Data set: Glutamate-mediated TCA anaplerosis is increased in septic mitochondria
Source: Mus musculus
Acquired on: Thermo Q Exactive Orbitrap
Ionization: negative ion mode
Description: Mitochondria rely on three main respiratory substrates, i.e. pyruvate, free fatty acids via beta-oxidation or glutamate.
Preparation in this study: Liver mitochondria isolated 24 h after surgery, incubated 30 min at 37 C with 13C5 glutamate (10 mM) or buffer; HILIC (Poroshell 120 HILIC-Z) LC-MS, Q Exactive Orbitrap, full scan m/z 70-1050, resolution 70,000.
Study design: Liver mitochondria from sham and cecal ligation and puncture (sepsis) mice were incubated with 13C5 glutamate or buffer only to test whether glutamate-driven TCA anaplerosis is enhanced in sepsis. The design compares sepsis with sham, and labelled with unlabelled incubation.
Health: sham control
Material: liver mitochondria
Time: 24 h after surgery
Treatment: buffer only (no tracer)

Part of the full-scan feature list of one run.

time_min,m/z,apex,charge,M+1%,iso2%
28.90,309.242,4.2e5,-,-,-
28.90,255.249,4.1e5,-,-,-
28.91,420.244,2.8e5,-,-,-
28.92,533.457,2.8e6,1,35,-
28.93,452.280,4.5e6,-,-,-
28.93,125.097,8.4e5,-,-,-
28.93,531.335,2.2e5,-,-,-
28.93,385.272,2.0e5,-,-,-
28.94,210.151,4.1e6,-,-,-
28.94,115.921,1.3e6,-,-,-
28.94,776.580,7.7e5,-,-,-
28.94,134.048,7.4e5,-,-,-
28.94,317.140,5.9e5,-,-,-
28.94,513.482,4.2e5,-,-,-
28.94,95.953,3.8e5,-,-,-
28.94,340.211,3.7e5,1,24,-
28.94,414.360,2.9e5,-,-,-
28.94,774.564,2.6e5,-,-,-
28.94,220.171,2.2e5,-,-,-
28.94,313.192,2.1e5,-,-,-
28.95,337.287,3.8e5,1,35,-
28.95,263.166,3.2e5,-,-,-
28.96,347.235,3.3e6,1,21,-
28.96,194.119,1.2e6,1,8,-
28.96,338.271,6.2e5,1,25,-
28.96,454.286,2.0e5,-,-,-
28.96,594.512,2.0e5,-,-,-
28.97,297.113,1.1e6,1,16,-
28.97,409.309,8.7e5,1,24,-
28.97,750.565,3.2e5,-,-,-
28.97,112.972,2.7e5,-,-,-
28.97,538.450,2.0e5,-,-,-
28.98,255.227,2.4e6,-,-,-
28.98,258.241,2.2e5,-,-,-
28.98,587.509,1.3e6,-,-,-
28.98,393.220,3.0e5,-,-,-
28.99,130.944,3.2e5,-,-,-
28.99,116.921,1.9e5,-,-,-
29.00,241.182,9.4e5,1,18,-
29.00,227.214,5.3e5,1,17,-
29.00,220.135,3.5e5,-,-,-
29.00,100.934,3.0e5,-,-,-
29.00,701.595,2.3e5,-,-,-
29.00,287.235,2.3e5,-,-,-
29.00,349.251,1.9e5,-,-,-
29.01,358.261,6.3e5,1,21,-
29.01,554.481,3.1e5,1,28,-
29.01,296.224,2.9e5,-,-,-
29.01,483.455,2.7e5,1,31,-
29.01,91.022,2.1e5,-,-,-
29.01,297.048,2.0e5,-,-,-
29.02,313.079,7.5e5,-,-,-
29.02,354.266,2.4e5,-,-,-
29.03,371.329,2.2e6,1,26,-
29.03,254.250,3.1e5,-,-,-
29.04,285.208,1.2e6,1,18,-
29.05,283.138,9.9e5,-,-,-
29.05,477.397,7.5e5,1,32,-
29.05,257.132,3.9e5,1,22,34
29.05,149.061,3.5e5,-,-,-
29.07,352.250,5.6e5,1,27,-
29.07,220.148,1.9e5,-,-,-
29.08,441.372,6.1e5,1,29,-
29.08,238.146,5.3e5,-,-,-
29.08,287.224,3.4e5,-,-,-
29.09,280.160,7.0e5,-,-,-
29.09,255.199,6.3e5,1,18,-
29.09,302.235,4.4e5,-,-,-
29.13,358.240,2.3e6,1,23,-
29.13,383.256,1.9e6,1,18,-
29.13,359.085,2.2e5,-,-,-
29.13,419.233,2.2e5,-,-,-
29.13,311.199,2.0e5,-,-,-
29.14,265.148,2.2e5,-,-,-
29.15,128.108,1.8e6,1,8,-
29.15,255.241,1.4e6,-,-,-
29.15,315.255,1.2e6,1,21,-
29.16,222.151,1.1e6,1,14,-
29.16,229.182,3.3e5,-,-,-
29.16,361.251,3.1e5,-,-,-
29.16,497.169,1.9e5,-,-,-
29.17,607.507,4.0e5,1,45,-
29.17,407.282,2.8e5,-,-,-
29.17,208.135,2.2e5,-,-,-
29.18,264.198,1.9e5,-,-,-
29.19,581.367,1.6e6,-,-,-
29.19,361.239,1.5e6,1,26,-
29.19,415.356,3.6e5,-,-,-
29.19,415.331,2.2e5,-,-,-
29.20,272.224,3.0e5,-,-,-
29.20,355.309,2.4e5,-,-,-
29.21,255.228,1.2e6,-,-,-
29.21,255.223,3.8e5,-,-,-
29.22,306.253,2.9e6,1,9,-
29.22,270.209,2.0e5,-,-,-
29.22,423.324,8.0e5,1,26,-
29.22,326.235,5.6e5,1,18,-
29.22,266.214,5.1e5,1,13,-
29.23,387.253,3.7e5,-,-,-
29.23,522.455,3.4e5,1,35,-
